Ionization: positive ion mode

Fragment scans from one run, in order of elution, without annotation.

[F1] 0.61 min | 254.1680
m/z,Height
98.0641,156
122.1020,108
125.0755,471
126.0797,36
154.0795,41
167.1234,513
168.1250,69
195.1185,1000
196.1226,67

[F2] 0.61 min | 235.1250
m/z,Height
70.0684,111
81.0482,94
82.0561,280
83.0642,231
84.0740,40
93.0492,293
110.0750,1000
111.0789,71
137.0731,48
154.0765,41
162.1098,54

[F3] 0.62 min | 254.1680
m/z,Height
70.0684,240
97.0802,59
98.0642,502
99.0677,52
122.1019,133
125.0758,710
138.0959,58
153.0704,31
154.0785,63
167.1236,528
168.1250,50
195.1189,1000
196.1154,99

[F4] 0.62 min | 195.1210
m/z,Height
65.0567,58
70.0684,161
72.9424,36
77.0417,39
81.0732,49
91.0583,1000
92.0622,125
98.0641,221
99.0708,43
108.0709,32
110.0782,42
122.0129,36
122.1056,33
123.0446,101
154.0735,62
166.0694,35
167.1240,138
183.1109,33

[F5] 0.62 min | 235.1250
m/z,Height
70.0694,92
81.0466,127
82.0546,134
83.0645,146
93.0479,224
110.0752,1000
111.0798,75
125.0774,47
137.0757,44
154.0755,41
162.1079,55
207.1196,32

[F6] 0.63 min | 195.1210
m/z,Height
65.0457,39
70.0686,146
80.0543,61
91.0586,1000
121.1209,45
125.0750,111

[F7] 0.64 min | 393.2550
m/z,Height
102.0639,11
106.9585,9
108.9505,16
113.1164,10
118.9977,10
122.9247,36
122.9420,10
132.1035,16
174.1280,11
176.0717,120
182.1528,16
182.1691,18
191.0847,101
213.1710,13
275.0916,10
282.1801,14
312.1262,11
393.2580,1000

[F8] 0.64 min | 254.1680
m/z,Height
70.0689,210
80.0523,42
82.0696,39
97.0804,60
98.0639,733
99.0681,96
122.0986,126
125.0760,757
126.0798,42
154.0785,73
167.1228,690
168.1259,92
195.1200,1000
196.1213,111

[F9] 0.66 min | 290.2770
m/z,Height
71.0867,31
88.0793,1000
89.0801,82
98.1038,30
118.0907,174
122.0879,41
242.2558,883
243.2585,152
262.0948,134
272.2577,44

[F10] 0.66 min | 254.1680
m/z,Height
70.0693,306
80.0536,49
84.0862,34
98.0639,680
99.0712,81
122.1009,151
125.0752,813
126.0796,70
153.0735,39
154.0801,78
167.1228,639
168.1281,125
193.1045,34
195.1192,1000
196.1180,134

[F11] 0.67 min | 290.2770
m/z,Height
74.0638,34
85.0697,41
88.0799,1000
89.0777,32
89.0856,51
118.0891,240
119.0967,51
182.1568,42
210.2284,38
242.2558,797
243.2585,141

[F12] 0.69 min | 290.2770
m/z,Height
86.0654,87
88.0800,1000
89.0835,70
118.0917,299
121.0961,82
140.0704,32
143.0954,37
242.2544,896
243.2587,160

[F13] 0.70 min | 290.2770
m/z,Height
74.0652,34
88.0792,1000
88.1110,39
89.0817,47
91.0641,32
118.0914,157
162.9400,38
242.2571,836
243.2597,104
244.2637,37
274.1359,37
275.9983,33

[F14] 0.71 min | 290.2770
m/z,Height
68.0537,36
84.0856,35
85.1018,36
86.1131,51
88.0789,970
89.0780,48
98.0995,35
100.1173,39
118.0925,77
122.0860,58
143.1309,59
156.0875,49
161.0453,38
210.2316,52
242.2546,1000
243.2596,173

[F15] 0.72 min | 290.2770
m/z,Height
74.0654,67
88.0800,1000
89.0828,81
91.0482,48
92.0556,31
107.0498,31
118.0904,155
119.0628,97
122.0808,48
144.0794,74
153.0969,31
155.0080,63
213.2431,40
242.2566,830
243.2579,139

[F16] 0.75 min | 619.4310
m/z,Height
492.3645,29
493.3582,8
619.4293,1000

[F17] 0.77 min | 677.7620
m/z,Height
100.1166,101
103.0575,109
112.0904,125
120.0850,1000
121.0893,102
140.1236,298
166.0934,136
209.1714,112
210.1581,135
268.0692,317
275.0665,156
277.0773,183
438.0449,224
438.1512,168
455.0699,254
456.0586,187
523.1342,150
611.2158,104

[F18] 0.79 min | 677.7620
m/z,Height
97.0802,100
98.1008,98
103.0571,113
112.0913,151
120.0854,1000
140.1230,336
166.0907,147
268.0702,202
275.0648,109
277.0794,119
383.1079,99
420.1407,76
438.0439,241
438.1532,152
455.0693,280
456.0597,188
523.1321,165
611.2098,93

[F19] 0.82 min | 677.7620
m/z,Height
120.0848,1000
140.1229,405
166.0907,160
268.0701,512
275.0648,203
277.0757,253
284.0710,106
365.0968,84
368.0349,102
383.1087,184
420.1402,153
438.0428,355
438.1496,321
455.0674,509
456.0570,420
457.0591,139
523.1313,292
611.2104,196

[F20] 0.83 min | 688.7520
m/z,Height
70.0694,338
97.0813,341
98.1020,267
112.0911,415
120.0884,149
140.1229,536
455.0745,96
456.0569,120
532.0957,98
545.1168,1000
546.1115,228
549.1281,125
550.1169,89
563.1963,89
575.1805,97
585.1554,96
585.6930,140
659.2192,109

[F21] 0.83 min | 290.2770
m/z,Height
74.0637,37
88.0790,1000
89.0836,44
118.0915,113
242.2544,839
243.2578,148
272.2627,40

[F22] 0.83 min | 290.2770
m/z,Height
74.0638,43
88.0796,917
118.0896,137
242.2538,1000
243.2566,117
272.2654,32

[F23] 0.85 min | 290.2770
m/z,Height
74.0641,35
88.0796,1000
89.0824,33
118.0907,120
242.2551,805
243.2567,143

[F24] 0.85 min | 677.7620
m/z,Height
97.0804,132
112.0912,132
120.0853,1000
121.0873,83
140.1223,302
166.0913,92
209.1680,119
210.1554,237
268.0703,282
275.0662,155
277.0761,162
383.1064,108
438.0421,227
438.1538,169
455.0719,314
456.0587,173
523.1360,188
611.2137,90

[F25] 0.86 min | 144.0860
m/z,Height
77.0426,841
89.0426,184
90.0504,73
91.0581,267
101.0502,55
102.0540,83
103.0575,367
104.0568,55
115.0587,1000
116.0642,254
117.0609,234
118.0746,97
127.0600,166
128.0534,355
129.0620,55
141.0588,73
142.0701,233
144.0856,517

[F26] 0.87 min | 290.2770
m/z,Height
74.0641,39
88.0798,1000
118.0906,117
242.2557,868
243.2597,97
272.2653,39
290.2777,45

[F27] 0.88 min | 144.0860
m/z,Height
62.9304,110
77.0423,1000
89.0421,280
90.0505,227
91.0583,392
101.0434,71
102.0505,156
103.0563,419
115.0580,912
116.0537,108
116.0645,157
117.0615,324
118.0705,69
127.0607,89
128.0568,472
129.0661,64
142.0701,191
144.0868,521

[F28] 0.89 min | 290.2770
m/z,Height
88.0791,1000
89.0845,38
118.0910,127
242.2558,826
243.2587,135

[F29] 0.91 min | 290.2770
m/z,Height
74.0648,72
86.0642,34
88.0793,1000
89.0845,53
100.0741,31
118.0905,159
206.9907,43
242.2544,970
243.2547,100

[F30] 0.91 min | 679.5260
m/z,Height
100.1159,305
120.0839,65
182.1597,236
209.1712,629
210.1561,883
211.1573,79
226.1983,119
228.1648,64
326.2895,151
336.2381,153
337.2236,79
435.3427,124
436.3354,88
452.3712,99
453.3574,94
552.4594,67
661.5166,96
679.5280,1000

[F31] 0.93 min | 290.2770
m/z,Height
74.0647,53
88.0794,1000
88.1037,61
89.0834,110
90.0597,56
100.0771,49
103.0627,35
109.9818,39
118.0869,49
118.0962,83
134.0775,36
149.0315,35
161.1187,35
198.9098,56
242.2525,947
243.2572,123

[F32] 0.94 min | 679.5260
m/z,Height
100.1161,417
120.0844,124
182.1594,262
209.1716,782
210.1560,1000
211.1585,101
226.1971,109
227.1855,80
309.2613,74
326.2879,182
336.2377,179
337.2271,86
435.3445,126
452.3697,131
453.3540,72
552.4601,81
661.5182,164
679.5266,947

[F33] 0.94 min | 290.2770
m/z,Height
74.0652,41
88.0791,1000
89.0809,70
118.0906,278
242.2549,664
243.2584,71

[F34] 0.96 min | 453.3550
m/z,Height
70.0680,73
83.0898,82
100.0808,84
100.1161,933
111.0493,142
128.0746,120
139.0887,63
182.1606,1000
183.1622,71
209.1708,503
210.1579,588
211.1593,68
213.1797,71
226.1974,180
326.2860,89
336.2347,69
343.3079,62
453.3546,120

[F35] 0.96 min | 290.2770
m/z,Height
74.0634,32
88.0797,1000
89.0830,33
118.0907,131
242.2552,749
243.2585,121

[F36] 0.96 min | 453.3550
m/z,Height
100.0803,57
100.1160,1000
101.1214,114
111.0476,207
112.0829,61
127.0932,90
139.0914,71
182.1600,729
183.1621,83
209.1719,310
210.1581,463
213.1845,63
226.1994,86
227.1850,78
308.2804,66
336.2407,77
343.3141,128
453.3546,94

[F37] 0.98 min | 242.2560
m/z,Height
70.0684,187
79.0588,106
83.0532,189
83.0873,145
84.0470,189
86.1024,189
88.0790,1000
89.0826,113
100.0744,170
111.0482,228
114.0999,189
115.1053,185
120.0855,121
122.9451,136
129.0678,119
130.0710,117
154.0764,217
197.1126,151

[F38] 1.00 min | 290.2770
m/z,Height
88.0797,1000
118.0906,147
242.2555,742
243.2592,131

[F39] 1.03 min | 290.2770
m/z,Height
74.0637,34
88.0797,1000
118.0911,114
242.2555,607
243.2581,99

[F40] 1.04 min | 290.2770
m/z,Height
88.0796,1000
89.0829,37
118.0909,130
242.2553,663
243.2593,103

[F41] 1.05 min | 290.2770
m/z,Height
74.0636,42
88.0796,1000
118.0904,107
242.2555,596
243.2592,77

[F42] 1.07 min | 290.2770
m/z,Height
88.0794,1000
89.0820,36
118.0915,125
242.2549,781
243.2571,94

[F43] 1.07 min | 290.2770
m/z,Height
88.0797,1000
89.0823,37
118.0914,134
242.2551,905
243.2589,131

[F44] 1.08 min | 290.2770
m/z,Height
88.0796,1000
89.0835,60
118.0913,160
242.2559,812
243.2576,107

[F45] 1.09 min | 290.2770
m/z,Height
88.0793,1000
118.0907,113
242.2551,630
243.2563,98

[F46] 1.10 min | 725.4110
m/z,Height
70.0684,316
84.0482,351
86.1000,162
91.0590,91
101.0742,88
102.0588,365
115.0907,995
119.0541,101
136.0804,1000
137.0829,78
141.1070,109
198.1306,91
202.0929,80
226.1250,661
231.1059,121
240.2393,118
247.1152,152
249.1693,173

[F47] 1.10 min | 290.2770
m/z,Height
74.0648,51
88.0796,1000
89.0838,30
118.0916,124
242.2549,725
243.2585,108

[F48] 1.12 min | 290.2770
m/z,Height
74.0640,36
88.0794,1000
89.0821,46
118.0900,131
242.2552,708
243.2591,108

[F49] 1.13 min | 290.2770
m/z,Height
88.0795,1000
118.0908,156
242.2550,712
243.2583,81

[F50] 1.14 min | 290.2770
m/z,Height
74.0642,46
88.0796,1000
89.0820,51
118.0895,180
242.2549,756
243.2572,138

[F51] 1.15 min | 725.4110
m/z,Height
70.0683,357
84.0488,362
86.1002,175
91.0592,151
102.0587,399
115.0911,933
116.0939,85
136.0808,1000
141.1063,86
198.1286,129
203.1097,92
226.1256,557
231.1041,153
240.2402,140
246.1318,132
247.1189,130
249.1676,186
370.2654,84

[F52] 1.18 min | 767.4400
m/z,Height
70.0684,145
84.0481,99
86.1004,80
102.0593,78
115.0907,230
136.0804,442
137.0831,47
140.1111,427
141.1120,49
185.1341,1000
186.1347,82
198.1309,54
226.1251,189
247.1152,54
249.1672,41
254.2525,47
296.1723,92
550.4020,53

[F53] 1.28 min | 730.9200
m/z,Height
70.0704,325
84.0484,346
86.0995,264
101.0750,105
102.0602,304
115.0906,841
124.1185,110
136.0812,1000
181.1048,91
213.0938,99
226.1246,312
231.1051,174
243.1248,127
246.1297,155
247.1172,179
249.1629,124
460.1780,92
523.2738,114

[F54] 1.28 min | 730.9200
m/z,Height
70.0658,334
84.0480,442
86.1006,393
102.0592,263
115.0907,1000
124.1175,191
136.0811,882
141.1080,153
198.1272,147
202.0879,206
213.0941,193
226.1249,671
231.1069,233
247.1099,151
249.1649,171
264.1456,112
326.1514,141
620.3295,113

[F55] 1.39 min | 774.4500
m/z,Height
70.0681,147
84.0484,84
86.1000,98
102.0589,82
115.0912,221
136.0805,322
140.1124,438
167.1210,42
185.1345,1000
186.1385,71
198.1290,73
226.1234,235
227.1288,40
247.1137,55
249.1657,73
296.1709,83
564.4138,57
620.3270,43

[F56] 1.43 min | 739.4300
m/z,Height
70.0687,383
84.0486,335
86.1002,168
101.0751,103
102.0592,342
115.0911,981
119.0552,90
136.0801,1000
137.0823,107
141.1080,85
198.1284,110
226.1249,588
231.1010,174
246.1272,96
247.1157,159
249.1658,237
268.2713,122
389.1916,129

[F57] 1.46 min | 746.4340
m/z,Height
70.0686,295
84.0481,356
86.1005,195
91.0579,108
102.0582,293
115.0909,1000
116.0764,106
136.0807,953
198.1309,123
226.1252,756
227.1261,83
231.1026,156
247.1160,142
249.1676,217
260.1446,89
268.2704,262
389.1921,117
620.3173,132

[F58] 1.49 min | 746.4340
m/z,Height
70.0701,351
84.0480,342
86.0998,189
102.0595,260
115.0903,943
116.0747,113
119.0548,109
136.0806,1000
155.1247,122
198.1360,139
203.1096,129
226.1249,669
246.1316,118
247.1170,173
249.1648,252
268.2707,364
389.1918,115
620.3238,146

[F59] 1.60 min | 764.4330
m/z,Height
70.0686,284
84.0483,550
86.1007,169
91.0568,95
102.0587,767
115.0906,1000
136.0811,355
198.1308,118
226.1243,255
268.2721,200
370.3003,100
482.2471,268
483.2495,85
534.3729,104
542.2776,124
595.3315,364
659.3221,81
758.4015,150

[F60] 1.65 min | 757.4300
m/z,Height
70.0692,188
84.0490,663
102.0585,810
115.0908,1000
116.0946,62
136.0813,430
208.1157,65
226.1254,180
282.2850,165
291.1524,89
454.2186,315
496.2675,84
529.2661,79
543.2614,88
548.3832,87
567.3009,333
568.3126,72
730.3697,143

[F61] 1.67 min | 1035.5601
m/z,Height
136.0799,403
198.2262,1000
202.0863,135
217.0886,144
278.1217,316
299.2766,193
320.1320,120
323.2782,126
330.1177,110
337.2592,123
341.2855,263
351.2724,113
354.2838,211
392.1554,111
410.3059,121
455.3395,158
1000.5093,155
1017.5666,109

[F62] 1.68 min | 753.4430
m/z,Height
70.0688,358
84.0481,376
86.1011,127
102.0596,337
115.0906,1000
124.1171,100
136.0803,800
137.0816,100
169.1401,100
198.1306,162
226.1253,872
231.1065,117
247.1167,159
249.1676,280
268.2711,226
389.1906,131
523.2705,105
620.3254,143

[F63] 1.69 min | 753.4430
m/z,Height
70.0693,305
84.0487,344
86.1012,151
102.0583,350
115.0908,1000
136.0811,818
198.1275,193
203.1105,86
226.1257,815
227.1265,128
231.1039,141
247.1166,183
249.1662,277
268.2723,203
389.1891,140
523.2717,105
620.3192,130
675.4480,82

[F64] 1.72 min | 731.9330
m/z,Height
70.0692,319
84.0486,249
86.1020,119
102.0585,267
115.0911,767
136.0805,1000
137.0821,97
141.1052,75
155.1254,68
198.1296,64
203.1101,97
226.1256,501
231.1053,109
246.1297,62
247.1143,153
249.1671,162
264.1418,58
389.1965,86

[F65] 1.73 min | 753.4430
m/z,Height
70.0687,325
84.0485,427
86.0996,122
102.0593,399
115.0910,1000
136.0807,828
198.1279,132
226.1258,886
231.1051,133
235.1470,86
246.1303,101
247.1153,186
249.1667,239
264.1409,115
268.2704,223
389.1918,179
523.2722,96
620.3170,124

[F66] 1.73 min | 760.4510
m/z,Height
70.0684,373
84.0483,348
86.0999,198
102.0583,151
115.0916,1000
116.0756,320
136.0809,919
198.1303,262
226.1257,915
246.1291,137
247.1156,220
249.1647,264
251.2386,119
268.2712,728
269.2762,164
389.1978,256
523.2668,137
620.3276,140

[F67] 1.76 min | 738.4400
m/z,Height
70.0688,391
84.0488,352
86.1017,210
102.0594,445
115.0908,1000
136.0800,909
198.1292,209
202.0889,106
203.1064,129
226.1247,809
231.1047,134
246.1310,101
247.1159,171
249.1662,257
389.1950,112
523.2692,125
620.3193,143
645.4371,130

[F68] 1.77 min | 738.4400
m/z,Height
70.0686,335
84.0489,364
86.1001,153
102.0590,411
115.0911,1000
136.0802,872
169.1380,129
198.1287,180
203.1087,101
226.1264,664
231.1025,96
246.1328,120
247.1179,140
249.1668,341
412.2335,99
523.2643,134
620.3238,147
645.4416,108

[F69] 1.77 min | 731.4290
m/z,Height
70.0685,375
84.0478,377
86.0998,146
91.0592,80
101.0747,75
102.0581,386
115.0908,1000
136.0804,964
203.1076,75
226.1242,600
231.1050,143
247.1155,146
249.1672,234
260.1459,75
274.1209,77
278.1571,74
523.2736,71
620.3227,91

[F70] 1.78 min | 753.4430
m/z,Height
70.0681,355
84.0488,348
86.1008,128
102.0595,327
115.0907,1000
136.0807,691
169.1367,119
181.0966,81
198.1298,182
203.1082,169
226.1256,742
231.1040,188
235.1494,145
247.1180,106
249.1667,165
264.1467,82
268.2698,164
389.1969,126

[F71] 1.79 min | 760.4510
m/z,Height
70.0676,398
84.0488,338
86.1009,234
102.0598,203
115.0909,987
116.0751,459
136.0806,869
169.1387,160
198.1288,193
203.1094,176
226.1252,1000
247.1149,171
249.1655,425
268.2715,688
269.2729,171
389.1935,171
412.2294,151
620.3217,192

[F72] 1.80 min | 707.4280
m/z,Height
70.0688,338
84.0488,356
86.1002,361
101.0752,85
102.0590,277
115.0911,1000
136.0813,83
141.1057,134
198.1299,102
203.1109,104
226.1249,695
227.1283,89
231.1013,90
249.1655,141
254.2561,228
473.2822,98
570.3430,86
661.4349,75

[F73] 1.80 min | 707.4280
m/z,Height
70.0683,303
84.0470,356
86.1006,361
102.0592,366
115.0907,1000
136.0797,105
141.1052,203
196.1501,98
198.1285,183
199.1868,89
226.1251,787
227.1266,81
231.1030,179
249.1688,112
254.2541,114
278.1576,89
570.3419,86
661.4273,121

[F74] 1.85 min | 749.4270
m/z,Height
70.0687,337
84.0482,656
86.1004,74
101.0742,63
102.0589,765
103.0607,58
115.0907,1000
136.0805,416
202.0901,64
226.1263,200
252.0783,63
482.2514,178
496.2654,77
504.3618,63
530.2322,63
595.3325,220
596.3393,69
712.3489,81
